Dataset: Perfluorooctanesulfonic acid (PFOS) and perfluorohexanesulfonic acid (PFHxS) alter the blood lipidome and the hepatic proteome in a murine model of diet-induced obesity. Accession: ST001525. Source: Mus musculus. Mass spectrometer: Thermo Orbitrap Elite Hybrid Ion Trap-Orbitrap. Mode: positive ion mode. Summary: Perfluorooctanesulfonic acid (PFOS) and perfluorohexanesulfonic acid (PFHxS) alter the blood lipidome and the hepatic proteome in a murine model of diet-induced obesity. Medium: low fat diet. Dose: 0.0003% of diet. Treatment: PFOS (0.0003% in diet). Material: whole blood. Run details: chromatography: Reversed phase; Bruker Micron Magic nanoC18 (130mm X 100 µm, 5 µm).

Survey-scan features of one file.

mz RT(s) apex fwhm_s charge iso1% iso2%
467.102 19 8.1e4 19 1 23 17
389.178 23 3.0e5 13 1 14 -
365.105 23 1.8e5 17 1 10 -
350.187 23 9.4e4 13 - - -
433.204 28 5.7e5 13 - - -
438.239 28 2.0e5 21 - - -
394.213 28 1.3e5 13 - - -
432.280 28 6.3e4 13 - - -
390.961 28 4.7e4 17 - - -
616.176 32 1.6e5 13 - - -
601.336 32 9.5e4 21 - - -
579.323 32 7.9e4 21 - - -
763.430 32 7.2e4 17 - - -
635.383 32 5.7e4 21 - - -
557.311 32 5.4e4 17 - - -
720.407 32 5.2e4 17 - - -
913.519 32 4.6e4 17 - - -
470.272 40 6.2e4 17 - - -
510.969 40 4.7e4 17 - - -
371.227 45 8.4e4 25 - - -
351.177 45 7.6e4 13 - - -
496.294 45 6.0e4 17 - - -
413.073 53 9.5e6 14 1 18 -
489.071 53 3.0e6 14 - - -
563.089 53 1.5e6 29 - - -
639.088 53 7.6e5 14 - - -
565.069 53 7.2e5 14 - - -
519.139 56 3.9e7 27 1 48 26
542.121 56 1.6e7 23 - - -
543.117 56 8.7e6 23 1 24 -
507.100 56 9.7e5 29 - - -
419.030 56 3.2e5 14 - - -
432.067 56 2.8e5 14 - - -
433.047 56 2.1e5 14 - - -
546.320 56 1.8e5 18 - - -
451.933 59 2.9e5 14 - - -
359.064 59 2.6e5 14 - - -
426.246 59 1.9e5 18 - - -
415.254 59 1.7e5 26 - - -
503.108 62 5.4e7 27 1 47 27
415.037 62 2.0e7 27 1 29 20
376.259 62 1.5e7 16 1 19 -
398.241 62 8.5e6 23 1 17 -
523.132 62 8.0e5 23 - - -
501.291 62 5.4e5 46 - - -
536.166 66 9.6e7 27 1 51 28
541.120 66 3.5e7 27 - - -
355.070 66 3.1e7 64 1 22 16
429.089 66 2.0e7 42 1 23 17
351.091 66 9.8e6 20 - - -
359.028 66 3.0e6 90 1 19 16
481.262 66 2.6e6 64 - - -
525.288 66 2.5e6 64 1 27 -
569.314 66 2.3e6 93 - - -
540.158 66 2.2e6 23 - - -
437.236 66 1.9e6 42 - - -
433.204 66 1.4e6 90 - - -
393.210 66 1.2e6 46 - - -
567.330 66 1.1e6 60 2 62 -
400.985 66 1.1e6 67 - - -
545.316 66 1.1e6 42 2 55 -
523.304 66 1.0e6 39 2 33 -
545.113 66 8.7e5 27 - - -
431.068 66 8.2e5 29 - - -
426.215 66 7.1e5 50 - - -
393.286 66 6.8e5 29 - - -
427.089 66 6.5e5 23 - - -
677.395 66 6.2e5 42 - - -
564.074 66 5.3e5 51 - - -
554.332 66 5.1e5 39 - - -
404.202 66 5.1e5 42 - - -
531.118 66 4.7e5 20 - - -
521.257 69 5.6e6 93 1 22 -
477.231 69 3.2e6 93 1 22 -
788.616 69 2.3e6 83 1 52 -
352.090 69 1.2e6 26 - - -
611.356 69 1.2e6 60 2 65 -
499.275 69 1.0e6 54 - - -
353.087 69 8.8e5 20 - - -
475.004 69 8.3e5 76 - - -
556.308 69 7.6e5 76 2 53 -
505.087 69 6.9e5 93 - - -
523.272 69 6.9e5 60 - - -
534.295 69 6.6e5 66 - - -
666.373 69 6.3e5 72 - - -
677.866 69 6.1e5 66 - - -
448.228 69 5.6e5 57 - - -
688.386 69 5.1e5 36 - - -
691.174 69 5.0e5 60 - - -
512.282 69 4.9e5 36 - - -
564.089 69 4.8e5 23 - - -
432.280 69 4.4e5 26 - - -
565.322 69 4.0e5 26 - - -
487.092 72 3.2e6 33 1 26 20
839.174 72 3.1e6 72 1 71 48
806.569 72 1.8e6 83 1 51 -
589.312 72 1.5e6 77 - - -
633.369 72 1.2e6 51 2 53 -
600.334 72 1.1e6 93 2 55 -
545.286 72 1.1e6 79 - - -
447.099 72 7.7e5 83 - - -
699.379 72 7.2e5 56 - - -
915.172 72 6.1e5 51 - - -
766.175 72 5.5e5 42 - - -
655.883 72 5.2e5 49 - - -
588.330 72 4.4e5 45 - - -
703.575 72 4.3e5 48 - - -
547.332 72 3.8e5 33 - - -
917.170 72 3.8e5 20 - - -
719.404 72 3.1e5 27 - - -
783.166 75 6.0e6 19 1 56 43
409.175 75 1.5e6 13 - - -
633.338 75 1.4e6 83 2 58 -
589.343 75 1.3e6 55 2 57 -
387.193 75 1.2e6 16 - - -
657.366 75 9.6e5 93 - - -
778.211 75 8.2e5 16 1 79 69
644.360 75 7.7e5 96 2 68 -
675.377 75 6.5e5 57 - - -
632.356 75 3.5e5 45 - - -
699.408 75 3.4e5 45 - - -
501.260 75 3.2e5 26 - - -
691.137 78 1.6e6 60 1 54 40
1259.325 78 1.5e6 60 1 112 -
578.321 78 1.1e6 93 2 61 -
622.347 78 1.0e6 93 2 66 -
1334.344 78 5.9e5 51 - - -
570.317 78 5.4e5 75 - - -
1336.343 78 5.1e5 54 - - -
666.875 78 3.7e5 48 - - -
695.132 78 3.5e5 39 - - -
411.094 82 9.4e7 25 1 34 17
1037.269 82 1.5e7 54 1 101 93
1111.287 82 4.5e6 74 - - -
1113.286 82 3.9e6 74 - - -
577.126 82 2.7e6 89 - - -
389.112 82 2.0e6 16 - - -
489.056 82 1.8e6 90 1 34 -
613.340 82 1.6e6 93 1 31 -
967.247 82 1.5e6 80 - - -
686.182 82 9.5e5 79 1 61 -
611.827 82 9.5e5 79 - - -
1021.237 82 8.6e5 47 1 103 -
415.087 82 8.5e5 19 - - -
524.371 82 8.3e5 73 - - -
637.108 82 7.3e5 42 - - -
579.106 82 6.8e5 66 - - -
617.118 82 6.3e5 51 - - -
418.995 82 6.1e5 67 - - -
545.787 82 5.8e5 57 - - -
549.022 82 5.1e5 57 - - -
1264.322 82 4.7e5 48 - - -
1191.302 82 4.6e5 51 - - -
455.248 82 4.5e5 44 - - -
677.897 82 4.2e5 42 - - -
664.397 82 4.0e5 32 - - -
503.306 82 4.0e5 36 - - -
425.109 85 9.9e6 70 1 20 14
1187.305 85 4.1e6 77 - - -
1185.306 85 3.8e6 77 - - -
655.352 85 1.1e6 83 2 64 -
655.382 85 9.1e5 51 - - -
948.219 85 4.8e5 41 - - -
482.266 85 4.3e5 39 - - -
1117.282 85 3.8e5 42 - - -
470.241 85 3.5e5 35 - - -
669.173 85 3.5e5 39 - - -
561.111 88 5.1e6 20 1 36 23
1189.304 88 1.8e6 77 - - -
818.211 88 1.3e6 80 1 41 -
799.182 88 9.6e5 74 1 61 49
742.391 88 9.0e5 83 - - -
762.218 88 8.0e5 56 - - -
1335.343 88 5.9e5 63 - - -
1373.337 88 5.3e5 60 - - -
725.164 91 1.3e6 74 1 61 41
1262.324 91 1.3e6 60 1 66 -
1023.237 91 6.6e5 45 - - -
741.195 94 4.6e6 72 1 61 -
815.213 94 4.0e6 93 1 77 54
1114.286 94 2.7e6 74 1 56 27
947.219 94 5.3e5 64 - - -
874.200 94 4.4e5 60 - - -
1077.261 98 2.3e7 65 1 99 90
855.206 98 1.6e7 63 1 74 54
963.251 98 7.1e6 76 1 83 75
1186.307 98 4.6e6 74 - - -
1112.288 98 4.4e6 74 - - -
763.177 98 3.4e6 56 1 65 41
1188.305 98 3.1e6 74 - - -
1300.318 98 1.8e6 73 1 110 77
811.603 98 1.1e6 80 - - -
578.126 98 1.1e6 86 - - -
677.364 98 1.0e6 76 - - -
1190.303 98 9.5e5 74 - - -
931.203 98 9.4e5 31 - - -
589.813 98 9.2e5 62 - - -
932.203 98 9.1e5 24 1 83 46
711.127 98 7.1e5 40 - - -
968.246 98 6.6e5 60 - - -
